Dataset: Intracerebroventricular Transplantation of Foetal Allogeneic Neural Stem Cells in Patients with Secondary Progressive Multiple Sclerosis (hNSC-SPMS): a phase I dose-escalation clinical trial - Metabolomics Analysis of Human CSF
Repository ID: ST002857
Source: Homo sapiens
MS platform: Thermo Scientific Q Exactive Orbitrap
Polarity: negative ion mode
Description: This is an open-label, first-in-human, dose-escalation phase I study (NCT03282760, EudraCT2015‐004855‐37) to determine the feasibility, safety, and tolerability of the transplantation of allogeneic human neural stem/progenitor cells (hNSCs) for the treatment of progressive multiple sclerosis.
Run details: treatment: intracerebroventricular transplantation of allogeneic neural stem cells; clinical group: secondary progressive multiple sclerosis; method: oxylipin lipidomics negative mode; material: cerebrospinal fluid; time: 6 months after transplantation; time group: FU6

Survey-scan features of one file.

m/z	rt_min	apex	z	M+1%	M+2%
721.127	5.82	1.0e5	1	71	89
797.127	5.83	1.6e5	1	63	78
283.086	5.83	5.4e4	-	-	-
492.995	5.83	4.6e4	-	-	-
732.121	5.83	2.6e4	-	-	-
136.047	5.83	2.5e4	-	-	-
123.038	5.83	2.4e4	-	-	-
793.170	5.83	1.9e5	1	70	79
715.126	5.83	1.4e5	1	69	-
761.151	5.83	1.3e5	1	66	62
223.376	5.83	9.1e4	-	-	-
239.445	5.83	8.1e4	-	-	-
222.679	5.83	6.7e4	-	-	-
238.672	5.83	6.1e4	-	-	-
206.996	5.83	3.5e4	-	-	-
238.677	5.83	2.9e4	-	-	-
126.018	5.83	2.7e4	-	-	-
625.149	5.84	1.9e5	1	62	37
581.105	5.84	5.3e4	-	-	-
579.070	5.84	1.7e5	1	56	33
676.096	5.84	1.3e5	1	33	-
655.067	5.84	1.0e5	1	61	45
565.016	5.84	5.0e4	1	41	-
222.683	5.84	3.7e4	-	-	-
657.159	5.85	2.3e5	1	38	-
565.109	5.85	2.9e4	-	-	-
171.030	5.86	2.7e4	-	-	-
713.055	5.87	4.6e4	-	-	-
609.153	5.87	3.4e4	-	-	-
715.056	5.87	2.5e4	-	-	-
779.116	5.88	2.2e5	1	66	88
283.264	5.88	1.2e5	-	-	-
654.087	5.89	2.0e5	-	-	-
752.194	5.89	8.6e4	-	-	-
753.195	5.89	7.7e4	1	71	-
773.206	5.89	6.8e4	1	69	-
369.301	5.89	3.0e4	-	-	-
657.086	5.89	2.6e4	-	-	-
766.210	5.89	4.4e4	-	-	-
767.209	5.89	4.4e4	-	-	-
141.044	5.89	3.2e4	-	-	-
129.032	5.89	2.6e4	-	-	-
160.014	5.90	2.5e4	-	-	-
719.150	5.91	2.2e5	1	73	80
563.129	5.91	1.0e5	1	42	-
713.147	5.91	3.8e4	-	-	-
667.142	5.91	1.5e5	1	48	32
655.087	5.91	1.3e5	1	42	-
727.109	5.91	4.6e4	1	62	-
659.158	5.91	3.5e4	-	-	-
200.046	5.91	2.2e4	-	-	-
153.030	5.92	2.1e4	-	-	-
449.313	5.93	5.3e4	-	-	-
140.045	5.95	2.3e4	-	-	-
159.019	5.95	2.2e4	-	-	-
618.478	5.96	6.9e4	1	32	-
767.532	5.96	3.1e4	-	-	-
741.516	5.96	2.9e4	-	-	-
205.061	5.96	2.3e4	-	-	-
491.360	5.97	6.8e4	1	39	-
563.468	5.97	4.5e4	-	-	-
781.548	5.98	3.4e4	-	-	-
795.564	5.99	4.4e4	1	53	-
769.548	5.99	3.5e4	-	-	-
473.400	5.99	3.0e4	-	-	-
141.030	6.00	2.7e4	-	-	-
147.038	6.01	2.2e4	-	-	-
177.041	6.03	2.2e4	-	-	-
226.073	6.04	2.2e4	-	-	-
196.072	6.08	2.4e4	-	-	-
208.097	6.09	2.4e4	-	-	-
240.064	6.09	4.9e4	-	-	-
201.066	6.11	2.3e4	-	-	-
174.041	6.12	2.1e4	-	-	-
176.071	6.13	2.3e4	-	-	-
127.039	6.13	2.2e4	-	-	-
120.027	6.16	2.3e4	-	-	-
114.008	6.17	2.3e4	-	-	-
253.119	6.22	2.6e4	-	-	-
224.104	6.22	2.3e4	-	-	-
176.071	6.23	2.2e4	-	-	-
463.234	6.27	2.4e4	-	-	-
153.030	6.32	2.2e4	-	-	-
155.090	6.32	2.2e4	-	-	-
275.152	6.33	2.4e4	-	-	-
108.008	6.34	2.3e4	-	-	-
226.098	6.35	2.2e4	-	-	-
267.135	6.38	2.2e4	-	-	-
447.083	6.42	2.3e4	-	-	-
198.042	6.44	2.2e4	-	-	-
228.078	6.44	2.2e4	-	-	-
223.073	6.45	2.2e4	-	-	-
224.104	6.46	2.3e4	-	-	-
170.118	6.49	2.4e4	-	-	-
233.129	6.50	2.2e4	-	-	-
154.028	6.53	2.2e4	-	-	-
146.938	6.54	2.9e4	-	-	-
220.072	6.54	2.2e4	-	-	-
159.019	6.55	2.3e4	-	-	-
226.119	6.58	2.3e4	-	-	-
185.071	6.59	2.3e4	-	-	-
229.073	6.60	2.3e4	-	-	-
275.152	6.62	2.4e4	-	-	-
219.077	6.62	2.3e4	-	-	-
263.151	6.62	2.3e4	-	-	-
174.041	6.62	2.2e4	-	-	-
239.104	6.62	2.4e4	-	-	-
214.062	6.62	2.3e4	-	-	-
226.098	6.62	2.2e4	-	-	-
140.082	6.63	2.5e4	-	-	-
154.097	6.69	2.5e4	-	-	-
145.059	6.73	2.4e4	-	-	-
120.008	6.74	2.2e4	-	-	-
224.031	6.77	5.4e4	-	-	-
142.015	6.77	2.4e4	-	-	-
228.078	6.77	2.3e4	-	-	-
108.008	6.78	2.2e4	-	-	-
223.120	6.78	2.2e4	-	-	-
201.066	6.84	2.3e4	-	-	-
